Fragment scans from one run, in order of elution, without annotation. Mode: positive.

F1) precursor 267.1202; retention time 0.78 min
139.039  795
140.038  260
141.094  320
148.110  278
174.031  274
200.044  454
210.062  257
224.048  278
231.061  299
267.118  999

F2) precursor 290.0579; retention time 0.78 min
127.039  999
133.090  273
139.042  618
157.010  284
173.069  270
184.064  273
187.059  262
250.993  270
271.975  284
288.145  262

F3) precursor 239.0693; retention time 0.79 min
99.041  868
122.056  828
125.055  775
175.063  999
181.044  841
207.076  801
218.057  736
221.053  986
223.047  933
223.091  762

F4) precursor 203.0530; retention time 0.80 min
133.104  98
141.099  105
142.047  119
143.104  178
145.048  101
162.964  107
167.107  104
169.072  108
187.100  104
203.053  999

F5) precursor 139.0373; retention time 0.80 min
97.066  155
97.990  321
100.991  228
111.076  164
116.033  210
118.031  155
122.022  178
123.022  210
127.046  175
139.037  999

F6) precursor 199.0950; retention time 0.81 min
111.047  238
112.008  226
130.057  202
135.088  268
140.087  226
163.060  211
167.047  238
181.089  265
182.012  229
199.093  999

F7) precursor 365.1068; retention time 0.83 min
127.041  156
152.062  156
183.069  141
183.100  224
189.079  137
198.107  137
203.053  553
204.018  147
221.077  143
365.104  999

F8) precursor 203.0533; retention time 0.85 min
137.033  131
138.991  134
143.106  211
144.063  131
148.042  129
153.983  132
163.062  149
169.090  134
201.064  154
203.053  999

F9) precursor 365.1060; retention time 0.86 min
167.063  246
181.058  178
189.014  188
203.052  697
207.099  249
229.139  196
239.091  175
319.097  178
339.216  191
365.110  999

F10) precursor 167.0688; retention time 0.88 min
120.079  339
121.030  175
126.965  151
131.052  147
143.996  211
146.056  158
149.095  145
157.032  147
159.074  175
167.069  999

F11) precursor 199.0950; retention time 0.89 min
99.046  294
111.086  148
139.073  200
146.072  146
147.086  176
163.077  238
180.056  236
181.088  262
194.788  176
199.096  999

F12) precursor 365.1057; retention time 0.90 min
183.101  397
185.038  269
195.122  256
203.052  266
207.069  253
209.079  261
250.081  232
272.067  219
302.113  196
365.107  999

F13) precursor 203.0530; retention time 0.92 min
127.077  122
139.078  111
143.107  122
144.106  101
145.051  157
149.057  104
167.072  151
182.025  101
187.096  150
203.053  999

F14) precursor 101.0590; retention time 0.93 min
79.018  999
88.022  478
90.045  267
97.029  203
101.059  943

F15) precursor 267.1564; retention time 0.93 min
95.088  465
122.043  420
125.100  420
158.043  409
162.090  414
190.070  414
249.115  426
249.148  840
251.127  500
267.160  999

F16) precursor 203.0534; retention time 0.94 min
81.071  116
85.027  126
97.028  127
108.962  111
127.041  148
169.087  197
169.117  99
185.024  101
185.120  175
203.053  999

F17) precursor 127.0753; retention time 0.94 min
81.037  284
81.070  206
83.054  225
86.095  254
95.047  214
99.081  195
109.035  269
111.979  217
115.048  236
127.076  999

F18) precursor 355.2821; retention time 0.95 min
181.084  225
183.099  138
184.104  173
193.053  138
197.077  428
211.066  160
225.072  194
273.140  182
280.150  147
355.282  999

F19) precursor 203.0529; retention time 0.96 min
97.027  95
97.099  106
139.078  90
148.040  78
151.076  91
155.026  79
167.069  130
169.083  92
187.095  96
203.054  999

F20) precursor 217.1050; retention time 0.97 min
139.040  278
141.089  399
153.998  346
162.990  306
175.029  302
183.104  447
199.093  508
199.135  278
201.112  375
217.105  999

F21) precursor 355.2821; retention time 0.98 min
127.041  152
183.100  408
195.095  235
197.080  181
210.076  178
223.096  204
226.118  204
227.097  171
265.120  169
355.280  999

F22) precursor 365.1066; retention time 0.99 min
167.109  236
183.064  270
183.100  236
185.040  232
185.082  283
195.063  225
203.051  474
223.094  223
232.055  200
365.106  999

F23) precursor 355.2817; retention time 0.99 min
173.094  154
181.083  195
183.060  213
183.100  526
184.110  136
187.037  134
197.079  276
200.049  148
268.123  158
355.282  999

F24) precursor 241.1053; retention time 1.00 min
125.092  438
172.106  567
183.095  922
207.133  561
224.096  651
225.076  444
225.151  548
230.100  464
231.072  438
241.106  999

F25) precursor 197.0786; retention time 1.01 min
128.026  249
151.040  251
151.114  179
155.035  214
161.099  214
166.072  166
178.093  159
180.085  205
181.023  159
197.080  999

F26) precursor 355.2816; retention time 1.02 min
141.093  203
170.093  180
183.099  321
197.078  338
199.102  198
207.065  184
207.093  182
211.100  220
333.144  198
355.283  999

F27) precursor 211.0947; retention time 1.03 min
97.099  379
123.064  308
140.028  388
145.053  350
149.060  597
153.094  478
170.080  294
175.063  312
195.097  388
211.091  999

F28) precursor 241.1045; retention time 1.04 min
143.110  454
151.110  486
168.072  411
175.055  529
178.858  411
183.097  588
201.075  582
202.091  460
224.099  417
241.107  999

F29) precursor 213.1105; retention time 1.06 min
99.046  659
117.070  679
130.089  689
136.081  659
153.093  659
189.009  669
195.071  999
195.114  799
197.116  799
205.096  749

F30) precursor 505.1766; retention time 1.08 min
121.105  353
127.041  819
145.049  528
163.060  999
211.176  384
258.124  333
272.047  343
283.149  394
325.116  707
341.126  338

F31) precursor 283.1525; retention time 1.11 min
113.059  265
123.082  265
141.095  265
163.068  261
172.059  265
218.166  280
224.105  310
241.093  269
242.995  261
283.150  999

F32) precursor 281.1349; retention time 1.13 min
137.027  386
159.002  343
185.073  313
187.064  313
201.112  330
239.088  442
263.095  407
263.166  454
265.144  309
281.137  999

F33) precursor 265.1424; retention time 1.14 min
85.066  371
99.046  387
169.079  391
189.094  527
211.086  402
243.036  452
248.111  668
249.113  592
249.156  472
265.139  999

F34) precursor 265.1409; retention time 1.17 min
89.078  309
137.101  400
180.093  381
183.105  555
196.086  314
209.046  309
217.019  304
231.144  386
256.093  314
265.143  999

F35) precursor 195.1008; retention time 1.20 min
89.058  852
99.084  752
116.031  586
153.051  807
155.035  999
159.069  650
167.048  641
172.999  650
177.091  641
183.027  641

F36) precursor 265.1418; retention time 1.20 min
155.073  640
162.997  587
183.102  912
189.093  771
197.134  640
203.105  999
207.085  596
209.124  631
243.104  640
247.181  622

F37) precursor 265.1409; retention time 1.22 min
113.033  432
118.087  338
137.058  338
156.057  333
161.129  338
183.070  323
184.077  468
189.079  557
197.065  437
265.141  999

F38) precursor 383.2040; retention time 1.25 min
127.057  238
181.083  200
183.098  999
199.100  215
203.052  426
209.078  317
223.095  875
224.104  198
225.113  451
275.032  190

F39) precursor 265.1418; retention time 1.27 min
165.059  415
175.081  394
189.993  305
191.049  309
209.075  444
216.069  360
217.081  372
244.022  279
248.120  300
265.139  999

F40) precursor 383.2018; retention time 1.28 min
181.087  238
183.099  901
203.054  244
209.076  317
221.081  289
223.093  999
225.107  280
293.131  219
333.246  225
349.063  231

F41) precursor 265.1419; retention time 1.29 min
153.055  351
170.997  338
196.072  342
197.059  301
202.080  365
221.023  306
221.053  338
241.096  351
249.113  301
265.140  999

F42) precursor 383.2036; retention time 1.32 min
181.049  262
181.084  307
183.098  598
203.049  333
209.076  299
223.094  999
224.099  256
225.077  253
225.108  478
239.088  307

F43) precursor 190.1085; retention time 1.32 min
99.048  763
143.096  736
149.967  726
160.048  917
166.983  999
167.094  645
169.089  645
173.051  636
173.082  945
181.061  663

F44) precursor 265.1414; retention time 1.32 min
127.043  291
152.070  286
153.055  313
173.077  304
173.101  363
189.125  450
192.087  295
199.101  327
249.019  295
265.144  999

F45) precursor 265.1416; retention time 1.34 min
140.043  276
142.099  239
173.991  252
183.094  239
190.078  306
203.065  239
231.138  330
248.110  259
249.149  363
265.141  999

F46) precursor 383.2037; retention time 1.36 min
113.080  211
183.098  534
187.029  211
203.048  422
223.094  773
224.098  278
225.070  247
225.109  999
255.047  272
290.089  211

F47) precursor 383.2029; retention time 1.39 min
181.085  242
183.098  382
199.097  205
203.056  249
209.082  238
223.093  999
225.071  203
225.107  440
227.094  212
241.136  268

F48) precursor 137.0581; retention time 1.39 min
81.067  373
93.071  324
95.026  296
107.053  241
117.035  368
119.048  214
121.026  313
125.057  395
137.061  999

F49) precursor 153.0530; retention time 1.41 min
93.033  124
95.051  264
108.057  141
109.097  145
111.011  122
113.965  155
122.023  139
125.063  262
132.044  134
153.055  999

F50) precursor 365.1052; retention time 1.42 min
146.053  194
179.086  168
183.098  297
185.073  182
203.052  302
207.065  218
209.080  290
267.063  170
363.323  189
365.106  999

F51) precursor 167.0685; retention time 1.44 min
107.084  310
118.046  227
133.062  295
137.061  227
139.073  410
146.051  250
150.069  227
157.040  221
162.006  237
167.070  999

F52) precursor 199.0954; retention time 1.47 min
107.051  158
140.040  146
141.089  204
152.080  136
153.094  165
163.077  269
177.065  152
181.085  305
182.090  167
199.093  999

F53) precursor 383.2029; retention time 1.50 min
179.099  288
183.100  594
199.094  331
209.081  699
210.100  260
223.093  953
225.074  421
225.110  999
226.113  365
243.101  266

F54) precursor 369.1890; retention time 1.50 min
153.050  164
169.091  184
181.087  187
183.099  999
184.108  264
188.085  169
198.062  164
209.077  300
210.079  243
211.094  612

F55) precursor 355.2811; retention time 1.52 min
181.085  124
183.100  190
184.101  154
185.071  151
195.063  145
197.080  161
197.116  170
199.041  159
266.076  126
355.281  999

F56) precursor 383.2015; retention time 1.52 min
161.071  232
181.086  264
183.101  705
199.095  329
203.050  270
209.078  470
223.095  812
225.112  999
226.109  275
381.191  227

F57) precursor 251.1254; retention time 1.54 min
88.960  252
120.089  284
163.177  336
176.122  284
185.052  292
187.099  372
193.041  280
217.093  320
242.100  320
251.122  999

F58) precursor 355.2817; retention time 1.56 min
137.131  93
177.123  103
183.099  351
195.066  103
195.100  139
197.074  163
197.098  101
276.091  95
291.034  105
355.280  999

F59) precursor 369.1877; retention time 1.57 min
183.100  999
191.104  265
195.102  300
207.139  251
209.078  784
211.091  554
213.107  332
223.088  282
299.093  272
363.077  240

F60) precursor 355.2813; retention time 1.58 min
163.114  143
180.996  185
181.083  234
183.100  483
195.063  160
197.078  392
199.093  297
209.078  162
283.085  145
355.283  999

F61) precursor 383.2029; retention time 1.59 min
85.065  183
183.099  660
199.093  207
209.081  298
221.032  197
223.094  999
225.074  355
225.109  530
365.072  183
381.123  188

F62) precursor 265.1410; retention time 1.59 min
123.046  683
126.046  597
149.108  474
152.044  554
155.078  575
179.089  481
216.089  560
218.104  467
220.099  503
265.142  999

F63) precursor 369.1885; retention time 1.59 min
125.059  255
183.099  999
195.064  248
197.078  319
209.079  711
210.082  392
211.096  355
216.089  251
277.067  255
329.128  258

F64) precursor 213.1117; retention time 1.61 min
93.071  251
119.085  255
137.057  255
149.056  271
151.140  291
153.053  294
153.098  261
159.079  324
177.091  311
213.114  999

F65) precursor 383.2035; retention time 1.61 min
143.063  229
183.099  500
184.111  248
199.094  364
209.078  714
223.094  999
224.096  372
225.072  500
225.109  977
231.114  248

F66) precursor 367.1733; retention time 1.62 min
117.095  244
183.098  795
197.074  311
201.112  317
207.061  374
208.058  388
209.079  999
211.092  267
225.124  244
365.190  241

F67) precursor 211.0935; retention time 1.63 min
97.031  517
151.112  845
159.052  654
169.086  999
180.051  563
180.088  590
192.076  644
195.099  554
203.019  599
211.094  762

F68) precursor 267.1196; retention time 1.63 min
91.030  464
123.117  464
175.075  541
186.119  857
188.087  548
191.114  528
209.117  954
249.026  735
249.151  870
267.121  999

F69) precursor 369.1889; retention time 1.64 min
178.077  265
183.101  657
206.070  254
209.081  999
211.097  399
213.109  332
234.058  314
263.108  254
309.094  297
353.138  254

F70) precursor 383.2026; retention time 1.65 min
175.059  241
181.085  390
183.100  775
207.062  316
209.077  397
223.095  999
225.074  423
225.108  804
241.069  231
347.075  254

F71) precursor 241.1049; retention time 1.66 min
83.046  221
99.084  312
127.075  221
144.059  221
151.093  248
181.084  271
183.105  292
213.095  225
223.132  372
241.102  999

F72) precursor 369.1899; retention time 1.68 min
165.090  372
180.091  705
183.100  999
184.104  372
207.062  450
209.078  696
211.098  627
213.069  607
271.100  367
284.107  377

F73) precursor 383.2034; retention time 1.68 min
169.060  197
173.085  207
180.983  202
183.097  999
195.049  212
209.079  422
223.094  556
225.074  202
225.110  661
226.118  328

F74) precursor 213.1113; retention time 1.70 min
105.075  611
123.084  489
126.064  633
153.056  733
167.066  690
178.053  560
191.063  518
195.064  769
195.133  999
213.108  913

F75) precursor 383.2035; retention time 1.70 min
151.105  234
183.101  814
209.085  321
217.072  250
223.094  999
224.095  361
225.075  287
225.110  746
228.135  210
308.148  222

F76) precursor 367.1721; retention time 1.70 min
117.089  245
173.075  414
183.100  999
184.105  312
207.066  389
209.080  375
232.119  280
239.091  375
258.178  266
365.106  382

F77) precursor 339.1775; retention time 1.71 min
125.101  230
180.099  244
181.083  999
183.100  837
185.106  393
201.121  237
209.092  268
214.063  278
225.112  335
339.180  278

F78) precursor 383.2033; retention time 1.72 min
183.100  896
195.088  221
209.077  300
223.094  975
225.070  221
225.109  999
229.039  184
239.132  216
254.055  191
307.123  199

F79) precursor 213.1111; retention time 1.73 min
125.058  634
125.090  388
133.023  451
137.054  405
143.111  422
151.043  599
153.060  462
155.109  377
193.066  377
213.109  999

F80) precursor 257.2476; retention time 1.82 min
87.046  432
89.059  466
103.075  439
135.049  520
137.099  472
143.106  722
180.090  466
194.076  486
225.088  506
257.244  999

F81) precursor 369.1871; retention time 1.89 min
114.093  349
178.077  237
183.046  221
183.097  999
184.103  320
195.102  218
207.063  352
209.076  813
211.093  551
225.076  211

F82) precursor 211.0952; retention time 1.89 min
91.053  999
121.070  929
130.091  915
133.060  887
149.021  915
166.029  887
167.079  929
169.052  858
170.070  929
180.094  957

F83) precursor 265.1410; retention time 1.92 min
121.068  233
121.098  348
139.077  303
169.001  223
180.088  275
189.128  223
200.107  223
201.970  251
223.045  359
265.138  999

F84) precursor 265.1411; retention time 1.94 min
125.097  621
136.072  613
161.139  663
179.044  655
182.046  604
186.070  646
211.049  596
223.042  688
223.090  772
265.144  999

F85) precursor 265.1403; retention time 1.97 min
111.043  506
143.106  448
153.054  487
180.086  428
186.098  428
200.090  480
211.135  493
249.151  435
257.160  460
265.141  999

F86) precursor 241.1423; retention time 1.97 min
111.114  617
118.048  503
123.051  603
155.078  483
165.090  711
176.069  510
179.108  791
183.097  999
213.095  523
241.142  691

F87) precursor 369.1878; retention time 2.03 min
120.074  291
175.152  361
180.095  319
183.100  657
207.103  301
209.078  999
211.028  305
235.060  291
242.122  291
256.106  287

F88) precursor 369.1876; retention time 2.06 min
137.101  240
154.089  202
162.080  219
167.089  193
181.085  190
183.099  871
190.067  207
193.086  207
200.096  213
209.077  999

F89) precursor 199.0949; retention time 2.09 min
88.958  165
99.044  226
139.044  169
156.107  206
176.970  215
179.092  189
181.085  367
183.104  206
191.074  182
199.095  999

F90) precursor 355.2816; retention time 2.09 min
153.035  136
179.069  138
181.047  142
183.101  435
184.104  150
193.055  154
197.080  148
205.093  134
206.076  154
355.283  999

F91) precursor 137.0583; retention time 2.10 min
95.049  285
100.987  304
107.083  416
109.065  316
114.975  323
116.981  348
118.072  310
124.964  335
127.048  416
137.058  999

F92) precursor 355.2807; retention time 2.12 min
159.104  99
181.082  196
183.100  623
184.100  153
192.084  99
195.065  276
195.099  130
197.077  188
227.067  105
355.281  999

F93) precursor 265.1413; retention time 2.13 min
83.086  427
154.050  489
180.092  834
198.031  448
203.068  441
207.168  434
219.077  448
249.109  434
259.099  606
265.142  999

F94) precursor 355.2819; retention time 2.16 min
123.082  106
183.102  490
184.106  131
193.053  107
193.086  106
197.117  160
199.093  210
211.098  101
343.157  103
355.283  999

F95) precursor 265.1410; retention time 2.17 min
160.993  533
161.061  389
171.085  394
195.096  389
195.135  427
205.110  383
218.134  383
229.169  416
253.080  444
265.145  999

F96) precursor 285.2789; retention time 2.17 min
130.159  188
141.093  375
143.115  239
155.073  185
187.024  191
193.039  203
207.059  188
215.076  185
245.070  200
285.275  999

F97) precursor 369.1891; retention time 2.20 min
176.103  219
181.083  260
183.100  452
209.079  999
209.111  284
211.091  359
230.052  219
270.090  219
319.083  291
349.141  226

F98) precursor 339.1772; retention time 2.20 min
145.106  152
167.027  149
173.062  162
173.101  176
179.069  261
180.079  244
181.084  999
182.089  196
183.100  959
229.109  154

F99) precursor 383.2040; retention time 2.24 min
85.064  224
125.104  186
152.080  200
181.084  378
183.101  250
209.073  218
223.097  999
224.094  229
225.110  493
261.062  210

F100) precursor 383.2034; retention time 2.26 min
181.081  324
183.099  350
195.060  141
201.084  139
209.078  162
222.845  175
223.094  828
225.109  999
226.113  143
301.129  139

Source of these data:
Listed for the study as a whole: Homo sapiens, environmental samples
MS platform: maXis
Preparation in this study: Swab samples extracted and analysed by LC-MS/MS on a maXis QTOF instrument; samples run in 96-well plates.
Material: house wall surface
Title: Amazon skin and environmental samples
Keywords: Amazon, skin, environment
